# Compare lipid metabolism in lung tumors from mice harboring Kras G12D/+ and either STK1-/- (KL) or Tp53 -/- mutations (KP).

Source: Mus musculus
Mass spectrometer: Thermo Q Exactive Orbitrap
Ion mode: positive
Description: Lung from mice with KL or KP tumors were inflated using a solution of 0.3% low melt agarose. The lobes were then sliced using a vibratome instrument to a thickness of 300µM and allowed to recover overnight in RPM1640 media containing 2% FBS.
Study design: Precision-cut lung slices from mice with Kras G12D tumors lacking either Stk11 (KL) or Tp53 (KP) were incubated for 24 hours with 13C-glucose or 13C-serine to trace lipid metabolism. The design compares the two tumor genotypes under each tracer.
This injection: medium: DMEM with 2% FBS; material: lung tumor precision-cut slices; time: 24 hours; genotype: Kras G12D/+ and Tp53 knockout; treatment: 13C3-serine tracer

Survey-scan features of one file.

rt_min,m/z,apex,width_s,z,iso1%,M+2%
15.69,903.779,2.3e6,15,-,-,-
15.69,783.718,1.9e6,21,1,54,-
15.69,887.790,1.6e6,37,-,-,-
15.69,977.758,1.6e6,12,1,78,-
15.69,667.670,1.0e6,7,-,-,-
15.72,902.779,2.8e6,16,-,-,-
15.72,742.650,2.5e6,18,-,-,-
15.72,694.634,2.0e6,10,-,-,-
15.72,577.519,1.6e6,27,-,-,-
15.72,901.805,1.3e6,14,-,-,-
15.72,899.702,9.4e5,13,-,-,-
15.72,902.712,9.2e5,13,-,-,-
15.73,659.597,1.1e6,9,1,50,-
15.73,691.679,1.1e6,7,1,28,-
15.73,1728.510,1.0e6,13,-,-,-
15.73,1703.507,8.0e5,5,-,-,-
15.74,928.744,6.1e6,24,1,40,-
15.74,893.701,5.2e6,19,1,59,-
15.74,672.665,1.3e6,7,1,61,-
15.74,824.682,9.3e5,25,-,-,-
15.74,623.503,8.6e5,8,-,-,-
15.74,945.721,7.6e5,15,-,-,-
15.75,690.676,1.9e6,7,-,-,-
15.75,695.638,1.1e6,9,-,-,-
15.75,1495.029,9.0e5,7,-,-,-
15.76,768.649,7.0e5,8,-,-,-
15.77,1729.516,9.0e5,10,-,-,-
15.77,964.808,8.7e5,10,-,-,-
15.77,1732.461,8.2e5,12,1,112,-
15.77,953.800,7.3e5,22,-,-,-
15.78,996.802,7.7e6,15,1,66,-
15.78,943.716,2.5e6,26,1,61,-
15.78,914.793,1.6e6,20,1,75,49
15.78,965.807,1.6e6,13,-,-,-
15.78,1727.507,1.0e6,8,-,-,-
15.78,855.745,7.9e5,17,-,-,-
15.79,876.782,2.5e6,16,-,-,-
15.79,857.731,2.0e6,8,1,55,-
15.79,830.764,2.0e6,23,-,-,-
15.79,1493.021,1.3e6,9,1,92,-
15.79,933.839,9.3e5,19,-,-,-
15.80,828.758,1.9e6,22,-,-,-
15.80,599.503,8.1e6,10,-,-,-
15.80,601.519,7.3e6,9,1,46,-
15.81,898.726,6.7e6,12,1,61,-
15.81,920.761,4.0e6,12,-,-,-
15.82,860.710,1.4e6,10,1,49,-
15.82,966.808,1.2e6,12,-,-,-
15.82,842.664,6.9e5,19,-,-,-
15.83,1473.977,3.9e6,10,1,100,52
15.83,600.507,3.3e6,10,-,-,-
15.83,814.671,2.3e6,6,1,48,15
15.84,1472.032,2.1e6,8,-,-,-
15.84,823.679,1.6e6,26,-,-,-
15.84,1455.005,1.5e6,9,1,37,-
15.84,603.524,8.9e5,3,-,-,-
15.85,932.837,2.3e6,25,-,-,-
15.85,935.787,1.1e6,24,-,-,-
15.86,762.601,7.0e5,3,-,-,-
15.86,952.796,1.2e6,15,-,-,-
15.86,830.700,7.8e5,12,-,-,-
15.87,1024.736,8.3e5,11,1,63,-
15.88,977.836,5.0e6,26,-,-,-
15.90,980.846,2.1e6,32,1,51,-
15.90,780.708,1.6e6,25,1,47,21
15.91,850.689,1.3e6,9,1,62,-
15.91,825.658,1.0e6,8,-,-,-
15.92,868.761,1.5e6,7,1,76,25
15.92,780.744,1.4e6,19,1,70,-
15.92,804.744,7.9e5,16,1,77,-
15.93,976.833,6.8e6,27,-,-,-
15.93,931.772,2.3e6,23,-,-,-
15.93,934.784,1.7e6,30,-,-,-
15.93,851.752,1.1e6,6,1,80,80
15.93,822.754,1.1e6,8,-,-,-
15.93,856.715,1.0e6,11,1,51,-
15.93,652.624,9.7e5,7,-,-,-
15.93,931.834,6.2e6,29,-,-,-
15.93,978.839,2.6e6,23,-,-,-
15.93,824.655,1.7e6,8,-,-,-
15.93,847.680,1.0e6,13,-,-,-
15.94,908.776,2.0e6,14,-,-,-
15.95,979.843,3.2e6,38,-,-,-
15.98,744.650,1.3e6,8,1,44,-
15.98,909.780,7.3e5,17,-,-,-
15.99,884.805,8.3e5,8,-,-,-
16.00,509.493,1.5e6,13,1,44,-
16.00,1419.008,9.0e5,8,-,-,-
16.00,907.773,3.4e6,51,-,-,-
16.00,932.776,1.5e6,25,-,-,-
16.00,951.723,1.4e6,16,-,-,-
16.00,886.726,9.1e5,11,1,60,-
16.00,832.716,7.3e5,9,-,-,-
16.04,837.734,1.1e6,12,-,-,-
16.05,1420.010,8.9e5,8,-,-,-
16.06,870.703,3.8e6,17,-,-,-
16.06,720.650,2.6e6,9,1,51,-
16.06,859.715,2.1e6,15,-,-,-
16.06,1684.463,2.0e6,12,1,128,-
16.06,947.710,1.9e6,18,1,70,-
16.06,862.786,1.2e6,15,1,85,-
16.06,1005.858,8.4e5,19,1,60,-
16.06,1402.983,7.6e5,7,-,-,-
16.06,685.613,7.1e5,10,1,48,-
16.07,1680.511,3.9e6,11,-,-,-
16.07,878.780,3.2e6,20,1,70,-
16.07,898.767,3.2e6,9,-,-,-
16.07,628.538,1.0e6,10,-,-,-
16.07,860.770,9.0e5,15,-,-,-
16.07,1734.558,7.9e5,13,1,85,71
16.07,950.720,2.5e6,17,-,-,-
16.07,891.797,1.3e6,10,-,-,-
16.07,1500.997,1.2e6,10,1,61,-
16.08,552.507,1.7e6,23,-,-,-
16.08,1401.981,7.8e5,10,-,-,-
16.08,963.684,7.0e5,7,-,-,-
16.09,944.761,7.4e6,22,-,-,-
16.09,869.700,6.4e6,17,-,-,-
16.09,1495.038,3.8e6,9,1,86,42
16.09,1679.508,3.4e6,11,-,-,-
16.09,1478.011,2.7e6,8,1,84,45
16.09,1681.515,2.5e6,10,1,41,16
16.09,948.774,1.6e6,19,1,40,-
16.09,909.840,1.2e6,23,-,-,-
16.09,1733.554,8.5e5,9,-,-,-
16.10,627.535,2.2e6,9,-,-,-
16.10,890.792,2.0e6,17,-,-,-
16.10,892.797,9.5e5,15,1,54,-
16.11,1499.993,1.5e6,9,-,-,-
16.12,666.676,3.8e6,7,1,64,39
16.13,855.732,4.4e6,15,1,32,-
16.13,551.503,3.9e6,36,-,-,-
16.13,699.595,1.6e6,7,-,-,-
16.13,930.757,7.4e5,12,-,-,-
16.13,935.824,7.0e5,16,-,-,-
16.14,576.507,3.0e6,18,-,-,-
16.14,745.596,5.7e6,8,1,30,6
16.14,729.573,1.7e6,6,-,-,-
16.15,920.827,8.2e5,8,-,-,-
16.17,749.548,1.3e6,6,1,64,-
16.17,893.682,1.0e6,7,-,-,-
16.18,873.694,3.1e6,17,-,-,-
16.18,810.755,1.6e6,14,1,49,-
16.18,889.669,1.0e6,14,-,-,-
16.18,577.510,7.8e5,5,1,51,-
16.18,995.330,7.4e5,4,1,77,-
16.19,877.769,2.2e6,13,-,-,-
16.19,881.781,2.0e6,16,-,-,-
16.19,671.504,7.7e5,10,-,-,-
16.20,876.704,4.7e6,15,1,61,26
16.20,1533.401,7.6e5,8,-,-,-
16.21,836.770,1.1e6,24,-,-,-
16.21,934.822,9.7e5,18,-,-,-
16.21,892.679,1.3e6,15,-,-,-
16.22,836.735,8.6e5,5,-,-,-
16.23,834.737,1.4e6,13,-,-,-
16.23,957.765,9.7e5,12,-,-,-
16.24,874.698,1.9e6,18,1,40,-
16.24,959.826,1.6e6,20,-,-,-
16.24,642.654,1.1e6,7,-,-,-
16.25,1531.395,1.3e6,7,1,113,-
16.25,933.731,9.8e5,17,1,80,-
16.26,700.658,4.6e6,7,1,50,16
16.26,831.727,1.6e6,11,1,44,-
16.26,1509.413,8.2e5,5,1,89,64
16.26,958.768,7.9e5,9,-,-,-
16.26,1356.345,7.1e5,6,1,119,64
16.27,837.773,6.9e5,22,-,-,-
16.28,930.782,3.4e6,16,-,-,-
16.28,958.822,2.2e6,23,-,-,-
16.28,663.675,1.8e6,8,-,-,-
16.29,833.734,2.5e6,12,-,-,-
16.29,859.750,7.1e5,9,-,-,-
16.30,830.724,2.2e6,16,-,-,-
16.33,960.829,7.2e5,23,-,-,-
16.34,1042.786,1.3e6,13,1,99,-
16.34,1045.797,8.3e5,12,-,-,-
16.34,636.665,5.6e6,7,1,49,13
16.34,910.784,3.4e6,34,-,-,-
16.34,704.692,2.7e6,8,1,49,-
16.34,1427.996,1.9e6,15,1,105,67
16.34,686.681,1.7e6,8,1,53,-
16.34,913.765,1.4e6,36,-,-,-
16.34,570.525,1.2e6,7,-,-,-
16.35,956.846,2.9e6,104,-,-,-
16.35,1445.023,2.9e6,9,1,93,41
16.35,939.684,1.4e6,16,1,59,-
16.35,1016.709,1.3e6,12,-,-,-
16.35,912.793,7.7e5,19,-,-,-
16.36,1449.978,1.3e6,10,1,94,-
16.36,943.698,7.4e5,12,-,-,-
16.37,928.726,8.5e5,15,-,-,-
16.38,911.788,2.1e6,28,-,-,-
16.38,957.849,1.9e6,31,-,-,-
16.38,1017.713,7.9e5,9,-,-,-
16.38,1014.703,7.8e5,8,-,-,-
16.38,936.765,7.5e5,9,-,-,-
16.39,952.833,7.8e6,61,-,-,-
16.39,1000.736,4.3e6,13,-,-,-
16.39,997.726,2.9e6,14,1,75,30
